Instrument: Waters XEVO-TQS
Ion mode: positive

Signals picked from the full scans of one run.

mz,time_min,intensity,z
325.985,3.85,8.6e6,-
539.854,3.90,6.9e6,-
584.021,3.95,7.5e6,-
496.134,4.06,8.6e6,-
474.178,4.06,8.3e6,-
460.095,4.06,6.5e6,-
496.198,4.11,8.3e6,-
474.498,4.11,8.0e6,-
474.434,4.11,7.5e6,-
711.270,4.11,6.7e6,-
362.730,4.17,8.5e6,-
474.114,4.17,7.5e6,-
473.986,4.22,7.7e6,-
606.232,4.27,8.1e6,-
445.693,4.27,6.5e6,-
628.443,4.32,8.3e6,-
388.016,4.32,7.9e6,-
387.888,4.32,7.3e6,-
564.370,4.32,7.2e6,-
496.326,4.38,8.5e6,-
513.737,4.38,8.2e6,-
518.090,4.38,7.4e6,-
139.881,4.38,7.2e6,-
518.538,4.43,7.8e6,-
608.216,4.43,7.2e6,-
305.692,4.43,6.8e6,-
474.050,4.43,6.6e6,-
518.346,4.48,9.8e6,-
518.474,4.48,9.0e6,-
564.242,4.48,8.2e6,-
487.877,4.48,6.7e6,-
528.396,4.48,6.6e6,-
608.024,4.48,6.5e6,-
326.433,4.54,8.0e6,-
460.159,4.54,6.7e6,-
797.807,4.59,9.0e6,-
540.622,4.59,7.2e6,-
563.922,4.59,6.7e6,-
579.156,4.64,8.1e6,-
583.957,4.64,7.0e6,-
